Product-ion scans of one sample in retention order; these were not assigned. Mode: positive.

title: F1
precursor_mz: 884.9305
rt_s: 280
m/z | intensité
----- | -----
120.081 | 5
217.117 | 6
261.105 | 5
296.174 | 5
349.156 | 8
363.150 | 13
473.192 | 5
530.290 | 5
531.319 | 5
547.288 | 5
611.800 | 6
626.271 | 5
677.271 | 5
697.058 | 5
722.495 | 7
730.053 | 5
732.868 | 6
748.462 | 5
757.699 | 6
783.644 | 6
791.379 | 5
796.891 | 5
797.392 | 11
798.398 | 8
808.773 | 6
813.432 | 13
832.408 | 17
832.901 | 13
860.382 | 5
868.211 | 5
869.295 | 5
875.932 | 11
876.416 | 7
881.749 | 5
883.023 | 5
884.928 | 100
$$$$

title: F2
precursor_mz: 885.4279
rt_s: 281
m/z | intensité
----- | -----
155.085 | 6
177.089 | 8
215.141 | 12
229.156 | 13
258.105 | 9
285.156 | 7
306.131 | 7
326.202 | 10
347.147 | 8
349.151 | 28
363.149 | 37
364.144 | 11
381.191 | 8
434.182 | 15
562.279 | 7
670.920 | 6
677.380 | 7
704.358 | 16
758.426 | 8
791.359 | 10
796.643 | 7
796.875 | 14
797.391 | 12
797.891 | 7
814.401 | 10
818.236 | 8
823.406 | 6
824.403 | 10
831.440 | 10
832.413 | 11
832.914 | 15
834.408 | 8
881.484 | 8
882.473 | 11
883.564 | 8
885.426 | 100
$$$$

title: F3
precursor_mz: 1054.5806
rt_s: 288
m/z | intensité
----- | -----
231.171 | 9
266.166 | 10
355.236 | 6
419.235 | 8
484.284 | 9
516.770 | 7
518.297 | 18
519.294 | 12
576.321 | 10
603.378 | 7
611.421 | 7
631.381 | 14
647.343 | 7
732.428 | 7
754.373 | 7
760.428 | 28
761.419 | 14
762.436 | 10
765.803 | 6
810.410 | 7
858.889 | 7
863.753 | 7
864.423 | 7
895.482 | 7
923.487 | 21
924.492 | 9
925.486 | 9
941.189 | 9
954.476 | 7
960.182 | 6
970.830 | 10
1006.207 | 6
1050.876 | 7
1051.536 | 10
1052.787 | 7
1054.578 | 100
$$$$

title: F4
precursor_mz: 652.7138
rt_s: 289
m/z | intensité
----- | -----
86.094 | 10
120.080 | 10
185.166 | 18
212.096 | 10
227.170 | 10
229.154 | 100
230.158 | 11
258.142 | 16
263.143 | 12
283.146 | 13
284.105 | 9
329.157 | 9
341.217 | 9
359.173 | 25
372.162 | 17
386.209 | 9
425.241 | 17
433.250 | 11
440.284 | 18
442.261 | 19
443.266 | 10
458.243 | 11
471.195 | 9
472.262 | 54
474.160 | 9
509.268 | 9
524.232 | 10
527.202 | 13
531.305 | 11
554.284 | 11
566.831 | 9
571.330 | 25
622.343 | 11
626.015 | 11
638.648 | 10
650.316 | 9
$$$$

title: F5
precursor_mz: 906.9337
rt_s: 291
m/z | intensité
----- | -----
86.097 | 10
205.104 | 8
207.178 | 7
235.117 | 10
243.176 | 9
275.112 | 9
284.138 | 9
333.147 | 8
341.297 | 9
425.279 | 8
429.719 | 8
462.178 | 9
487.233 | 7
562.240 | 7
674.771 | 9
677.194 | 8
682.350 | 8
731.289 | 7
760.860 | 10
769.882 | 17
770.394 | 9
774.698 | 7
785.912 | 8
790.335 | 7
798.878 | 8
802.438 | 10
802.881 | 8
804.529 | 9
825.555 | 9
828.975 | 7
833.106 | 8
853.220 | 10
866.347 | 9
872.687 | 7
904.233 | 7
906.933 | 100
$$$$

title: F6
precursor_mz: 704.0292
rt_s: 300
m/z | intensité
----- | -----
120.080 | 34
174.087 | 70
202.082 | 58
207.112 | 14
219.149 | 11
229.153 | 58
235.106 | 10
247.140 | 8
273.085 | 9
314.132 | 9
331.138 | 36
332.122 | 16
345.159 | 8
349.149 | 100
350.153 | 10
431.195 | 10
448.220 | 19
449.223 | 9
517.301 | 12
522.297 | 11
586.808 | 14
611.778 | 9
612.308 | 16
636.664 | 9
636.811 | 10
637.339 | 14
654.337 | 8
660.352 | 32
677.291 | 8
697.687 | 14
698.019 | 46
698.359 | 24
698.693 | 12
704.027 | 89
$$$$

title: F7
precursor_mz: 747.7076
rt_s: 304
m/z | intensité
----- | -----
86.096 | 4
104.051 | 14
184.071 | 6
201.068 | 9
202.082 | 5
207.112 | 5
218.097 | 7
229.061 | 13
235.105 | 4
246.090 | 37
247.092 | 6
305.128 | 6
333.120 | 21
334.131 | 5
434.186 | 5
435.169 | 8
449.222 | 5
452.197 | 8
462.176 | 13
463.181 | 4
481.198 | 7
562.227 | 9
579.250 | 8
580.025 | 5
586.817 | 6
587.324 | 5
605.549 | 6
606.555 | 9
660.361 | 9
677.316 | 5
703.375 | 22
741.361 | 14
741.692 | 14
742.026 | 16
742.367 | 13
747.706 | 100
$$$$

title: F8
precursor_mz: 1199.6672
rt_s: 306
m/z | intensité
----- | -----
197.041 | 7
279.127 | 7
488.248 | 7
510.318 | 9
596.243 | 8
738.436 | 7
751.441 | 7
766.428 | 6
800.896 | 8
899.476 | 6
942.459 | 11
1013.860 | 6
1039.564 | 7
1040.495 | 7
1098.006 | 11
1119.628 | 14
1122.637 | 8
1150.778 | 10
1154.262 | 6
1175.698 | 7
1189.106 | 10
1196.983 | 8
1199.676 | 100
$$$$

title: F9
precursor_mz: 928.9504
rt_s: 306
m/z | intensité
----- | -----
216.146 | 12
229.153 | 20
233.078 | 10
288.201 | 8
300.869 | 10
302.128 | 9
373.183 | 13
389.133 | 9
417.190 | 11
462.020 | 11
505.233 | 10
516.255 | 8
564.313 | 21
566.344 | 10
601.269 | 12
627.515 | 8
693.987 | 9
706.968 | 11
726.575 | 8
770.607 | 8
786.421 | 9
793.116 | 10
829.218 | 11
831.830 | 8
860.442 | 10
864.921 | 9
865.902 | 8
880.438 | 17
882.292 | 13
906.289 | 11
906.451 | 8
912.426 | 8
925.046 | 14
926.953 | 16
927.394 | 10
928.961 | 100
$$$$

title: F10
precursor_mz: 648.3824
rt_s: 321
m/z | intensité
----- | -----
86.097 | 11
104.050 | 8
110.067 | 9
116.068 | 8
129.104 | 9
130.068 | 8
185.171 | 8
198.081 | 9
201.072 | 9
202.085 | 7
217.136 | 60
229.154 | 100
243.145 | 8
245.127 | 8
247.146 | 9
266.159 | 7
286.125 | 8
315.168 | 12
326.163 | 7
329.182 | 9
342.239 | 13
400.252 | 8
428.231 | 7
485.265 | 17
525.134 | 7
531.904 | 7
541.322 | 9
573.788 | 8
591.832 | 8
598.353 | 10
609.770 | 7
618.379 | 8
623.341 | 8
626.349 | 8
628.319 | 9
646.849 | 8
$$$$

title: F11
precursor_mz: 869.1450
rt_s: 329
m/z | intensité
----- | -----
166.071 | 28
175.044 | 31
203.088 | 62
254.143 | 31
260.106 | 79
331.157 | 30
345.192 | 100
373.190 | 84
438.225 | 32
493.215 | 33
504.235 | 45
542.298 | 36
601.237 | 33
605.543 | 32
618.290 | 30
637.823 | 34
660.363 | 29
674.336 | 49
682.359 | 39
683.059 | 27
692.305 | 28
704.414 | 30
706.575 | 32
712.147 | 30
727.422 | 36
753.450 | 35
774.394 | 51
780.625 | 36
798.380 | 30
804.752 | 36
831.426 | 30
831.952 | 41
842.097 | 35
865.234 | 31
865.459 | 36
866.708 | 34
$$$$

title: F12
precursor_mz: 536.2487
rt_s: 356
m/z | intensité
----- | -----
122.096 | 17
127.034 | 10
131.086 | 41
132.088 | 10
144.081 | 9
145.099 | 9
157.119 | 11
178.122 | 7
184.075 | 19
184.126 | 9
192.905 | 7
213.037 | 8
214.161 | 62
215.163 | 16
236.143 | 9
252.891 | 8
262.934 | 8
287.200 | 8
296.167 | 17
303.142 | 9
304.980 | 8
315.081 | 7
319.237 | 7
331.166 | 8
332.864 | 8
337.225 | 9
356.180 | 14
386.169 | 7
416.205 | 65
445.425 | 7
459.228 | 7
476.223 | 58
476.340 | 13
477.236 | 23
503.234 | 11
536.248 | 100
$$$$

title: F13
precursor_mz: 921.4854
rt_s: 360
m/z | intensité
----- | -----
116.070 | 68
184.077 | 70
227.091 | 63
234.123 | 61
243.133 | 83
244.131 | 91
247.130 | 56
265.117 | 67
295.108 | 78
302.131 | 52
360.224 | 51
437.195 | 65
438.199 | 100
500.324 | 55
505.296 | 70
523.759 | 85
547.290 | 53
564.347 | 73
567.310 | 55
576.235 | 79
578.296 | 60
588.315 | 54
590.797 | 78
605.554 | 74
606.550 | 72
665.300 | 58
678.312 | 53
687.379 | 65
692.651 | 70
735.391 | 68
740.337 | 52
764.691 | 58
778.383 | 53
803.437 | 51
844.697 | 61
918.393 | 54
$$$$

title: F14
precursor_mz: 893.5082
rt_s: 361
m/z | intensité
----- | -----
228.141 | 9
229.156 | 100
339.281 | 12
363.294 | 8
415.218 | 8
437.186 | 9
475.327 | 10
478.290 | 9
479.288 | 11
481.350 | 9
494.141 | 10
499.279 | 13
537.330 | 8
576.315 | 9
581.356 | 8
603.345 | 9
628.686 | 9
629.539 | 14
630.562 | 11
631.562 | 14
635.851 | 10
640.361 | 10
665.385 | 12
679.883 | 9
735.423 | 9
736.827 | 11
785.068 | 8
792.914 | 10
811.499 | 11
815.375 | 8
849.456 | 10
850.146 | 11
862.476 | 9
868.507 | 11
882.515 | 8
890.445 | 10
$$$$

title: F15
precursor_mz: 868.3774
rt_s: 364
m/z | intensité
----- | -----
106.048 | 4
136.075 | 5
215.139 | 4
234.148 | 4
415.214 | 8
437.186 | 6
437.221 | 5
451.256 | 4
453.168 | 100
454.177 | 13
455.164 | 9
477.248 | 4
534.788 | 4
548.059 | 3
571.361 | 5
590.269 | 5
604.533 | 11
605.540 | 9
620.346 | 4
633.931 | 4
651.982 | 4
696.882 | 4
717.479 | 4
722.070 | 3
725.386 | 5
746.864 | 3
752.730 | 5
765.176 | 4
766.988 | 4
767.462 | 7
770.743 | 4
777.414 | 4
778.486 | 5
789.778 | 4
824.921 | 4
833.787 | 5
$$$$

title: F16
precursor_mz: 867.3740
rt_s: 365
m/z | intensité
----- | -----
97.065 | 6
120.074 | 6
127.084 | 8
129.103 | 10
159.094 | 7
185.124 | 7
242.178 | 6
266.167 | 7
268.137 | 6
300.909 | 6
313.270 | 6
342.209 | 6
343.190 | 9
364.136 | 7
427.249 | 6
437.191 | 10
438.202 | 7
453.164 | 100
454.167 | 22
455.174 | 15
455.290 | 8
553.788 | 8
579.317 | 6
603.540 | 10
604.537 | 10
605.544 | 12
667.706 | 7
690.701 | 8
757.102 | 7
760.410 | 7
770.088 | 9
794.424 | 7
807.332 | 7
810.605 | 9
850.930 | 6
863.921 | 8
$$$$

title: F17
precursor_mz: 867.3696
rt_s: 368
m/z | intensité
----- | -----
437.188 | 4
453.167 | 100
454.169 | 30
455.169 | 13
$$$$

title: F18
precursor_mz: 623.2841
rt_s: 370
m/z | intensité
----- | -----
119.051 | 16
129.056 | 14
130.073 | 13
136.074 | 29
143.084 | 14
157.105 | 25
161.118 | 16
168.066 | 15
169.099 | 13
197.128 | 18
205.137 | 13
240.169 | 92
241.175 | 21
245.157 | 13
322.177 | 37
352.159 | 12
361.271 | 28
382.201 | 25
384.202 | 17
399.683 | 14
415.679 | 14
437.705 | 14
441.280 | 14
442.213 | 44
462.108 | 12
463.188 | 13
474.128 | 12
475.250 | 12
477.205 | 12
502.238 | 76
507.231 | 14
562.258 | 97
563.252 | 16
564.263 | 17
606.804 | 13
623.287 | 100
$$$$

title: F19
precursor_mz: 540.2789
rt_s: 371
m/z | intensité
----- | -----
121.097 | 7
146.982 | 9
157.098 | 11
158.110 | 6
177.082 | 6
183.064 | 6
184.072 | 100
185.055 | 8
234.993 | 6
238.862 | 5
240.172 | 19
242.194 | 6
267.287 | 8
302.009 | 6
313.125 | 6
314.084 | 6
335.003 | 7
389.690 | 8
395.179 | 6
420.274 | 8
437.190 | 10
453.194 | 6
465.284 | 7
479.074 | 8
497.169 | 6
$$$$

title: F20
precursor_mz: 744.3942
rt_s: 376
m/z | intensité
----- | -----
102.069 | 7
153.055 | 7
184.072 | 62
249.153 | 6
267.256 | 8
277.158 | 12
302.150 | 7
314.154 | 10
337.270 | 7
339.167 | 13
356.681 | 7
376.156 | 7
386.164 | 15
390.187 | 6
406.312 | 6
419.231 | 6
420.230 | 6
425.193 | 6
431.187 | 7
512.311 | 7
516.280 | 7
535.301 | 8
563.559 | 6
596.003 | 7
603.530 | 26
604.543 | 11
605.548 | 100
606.549 | 41
607.544 | 7
609.995 | 9
654.970 | 8
667.297 | 8
682.483 | 8
699.256 | 6
701.060 | 9
732.435 | 7
$$$$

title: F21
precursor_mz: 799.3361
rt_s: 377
m/z | intensité
----- | -----
164.011 | 8
179.037 | 9
184.073 | 82
185.066 | 8
185.088 | 8
297.185 | 10
298.187 | 9
310.287 | 7
315.200 | 7
337.110 | 26
363.280 | 7
383.120 | 7
417.215 | 6
438.216 | 7
454.318 | 9
483.216 | 15
516.354 | 8
517.892 | 8
521.961 | 6
537.535 | 9
584.147 | 8
598.233 | 7
612.855 | 8
620.277 | 7
644.691 | 6
648.230 | 7
652.111 | 8
679.263 | 7
692.970 | 6
697.433 | 9
714.298 | 6
733.085 | 6
739.310 | 17
795.380 | 11
796.635 | 8
799.336 | 100
$$$$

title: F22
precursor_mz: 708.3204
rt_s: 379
m/z | intensité
----- | -----
84.084 | 4
86.097 | 6
129.099 | 5
136.086 | 5
138.124 | 5
157.098 | 4
183.117 | 9
184.073 | 25
184.127 | 7
185.076 | 6
224.143 | 6
249.155 | 6
266.190 | 13
267.190 | 10
326.212 | 8
334.206 | 6
337.101 | 12
382.273 | 5
396.107 | 5
407.196 | 7
430.307 | 5
482.277 | 6
528.251 | 11
529.263 | 7
586.543 | 9
588.266 | 17
589.088 | 5
589.277 | 6
596.823 | 4
624.721 | 5
648.304 | 36
648.506 | 6
649.312 | 13
668.840 | 5
668.897 | 5
708.320 | 100
$$$$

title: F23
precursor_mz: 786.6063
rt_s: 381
m/z | intensité
----- | -----
184.073 | 72
185.076 | 8
213.088 | 4
249.153 | 3
267.272 | 6
283.132 | 3
292.091 | 3
302.140 | 4
337.268 | 3
339.285 | 5
350.263 | 3
352.287 | 4
360.189 | 3
361.124 | 4
373.098 | 4
394.663 | 4
412.251 | 3
523.002 | 3
525.003 | 3
526.331 | 4
545.304 | 5
592.022 | 4
601.507 | 7
603.533 | 35
604.536 | 15
605.545 | 100
606.554 | 12
622.313 | 3
654.954 | 3
664.074 | 4
712.352 | 7
782.561 | 3
784.326 | 4
784.585 | 12
784.797 | 4
786.598 | 30
$$$$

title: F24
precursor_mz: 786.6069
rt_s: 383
m/z | intensité
----- | -----
184.073 | 68
219.152 | 3
244.140 | 4
267.267 | 4
271.061 | 3
332.299 | 4
335.223 | 3
337.104 | 4
338.272 | 5
339.288 | 5
352.895 | 3
412.249 | 6
413.245 | 3
419.224 | 3
495.254 | 3
508.327 | 3
603.477 | 4
603.535 | 30
603.731 | 4
604.540 | 10
605.547 | 100
606.543 | 8
633.184 | 3
636.365 | 3
643.607 | 3
664.665 | 4
679.717 | 3
688.382 | 3
697.294 | 3
724.733 | 3
732.288 | 3
771.521 | 3
783.433 | 3
784.579 | 5
784.999 | 3
786.603 | 27
$$$$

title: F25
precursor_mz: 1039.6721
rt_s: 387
m/z | intensité
----- | -----
104.105 | 8
184.074 | 48
185.074 | 6
229.157 | 6
283.140 | 11
354.160 | 6
453.230 | 7
484.249 | 9
499.223 | 6
513.231 | 7
520.339 | 100
521.341 | 42
522.342 | 10
522.373 | 8
525.285 | 7
529.315 | 6
531.315 | 7
542.322 | 69
543.330 | 14
544.334 | 15
566.326 | 15
670.392 | 5
693.849 | 5
714.376 | 6
727.209 | 6
786.079 | 6
805.801 | 7
826.734 | 7
894.417 | 6
924.427 | 5
925.489 | 11
945.721 | 8
984.424 | 6
1024.517 | 6
1035.564 | 6
1039.673 | 54
$$$$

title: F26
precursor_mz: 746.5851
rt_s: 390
m/z | intensité
----- | -----
95.083 | 5
107.085 | 2
115.050 | 3
122.102 | 2
147.115 | 2
152.155 | 2
184.072 | 100
185.076 | 11
197.128 | 3
203.084 | 2
225.088 | 2
230.180 | 3
246.231 | 3
267.266 | 3
319.987 | 3
341.207 | 3
341.306 | 4
361.275 | 4
366.235 | 3
382.226 | 2
425.324 | 3
437.192 | 5
445.279 | 2
471.249 | 2
511.797 | 2
542.323 | 2
554.845 | 3
568.713 | 2
568.803 | 3
603.526 | 11
604.538 | 5
604.593 | 3
605.550 | 57
606.558 | 19
607.558 | 8
698.738 | 3
$$$$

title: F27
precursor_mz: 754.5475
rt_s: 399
m/z | intensité
----- | -----
84.080 | 3
87.054 | 8
129.053 | 4
184.073 | 12
199.178 | 4
211.204 | 3
240.241 | 3
241.196 | 3
260.194 | 13
268.230 | 6
307.298 | 5
313.270 | 3
337.272 | 6
339.285 | 11
361.270 | 10
362.271 | 8
363.286 | 12
364.292 | 4
373.279 | 3
382.267 | 39
383.275 | 6
392.291 | 5
459.245 | 5
467.363 | 7
468.343 | 4
494.340 | 3
495.352 | 13
496.352 | 9
609.435 | 4
613.553 | 8
614.556 | 7
615.551 | 4
616.761 | 4
689.070 | 3
752.539 | 3
754.541 | 100
$$$$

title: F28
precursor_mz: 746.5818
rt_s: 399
m/z | intensité
----- | -----
81.068 | 3
131.118 | 2
135.043 | 2
184.072 | 100
185.076 | 4
199.171 | 2
203.176 | 2
211.095 | 2
225.156 | 2
235.234 | 2
247.243 | 3
264.204 | 2
265.252 | 6
284.292 | 2
300.114 | 3
308.290 | 2
309.298 | 2
339.291 | 3
393.719 | 2
496.333 | 2
517.088 | 3
518.319 | 3
603.536 | 10
604.537 | 8
605.550 | 52
605.627 | 3
606.551 | 16
607.549 | 7
625.238 | 2
630.626 | 2
666.050 | 2
687.283 | 2
744.601 | 2
$$$$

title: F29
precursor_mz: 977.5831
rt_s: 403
m/z | intensité
----- | -----
216.056 | 3
260.051 | 2
313.275 | 25
314.270 | 10
339.286 | 22
340.290 | 4
341.284 | 3
393.236 | 2
436.279 | 23
437.286 | 4
454.292 | 100
455.296 | 21
456.293 | 6
496.340 | 5
498.243 | 4
519.337 | 2
524.298 | 4
525.284 | 2
528.338 | 2
800.111 | 2
974.533 | 2
$$$$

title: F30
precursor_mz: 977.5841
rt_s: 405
m/z | intensité
----- | -----
104.111 | 4
184.072 | 6
228.124 | 2
313.275 | 9
314.272 | 4
436.281 | 8
454.292 | 24
455.297 | 5
496.338 | 100
497.344 | 23
498.347 | 5
518.325 | 10
519.319 | 5
520.339 | 2
$$$$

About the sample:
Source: Homo sapiens
Instrument: maXis
Study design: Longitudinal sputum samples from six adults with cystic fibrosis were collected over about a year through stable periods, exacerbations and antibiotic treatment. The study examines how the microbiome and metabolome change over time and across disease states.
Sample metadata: clinical group: cystic fibrosis; method: Bruker maXis Impact II, C18 reversed-phase LC-MS/MS; extract: ethyl acetate and methanol; material: sputum
Study: Longitudinal CF Sputum Samples
Accession: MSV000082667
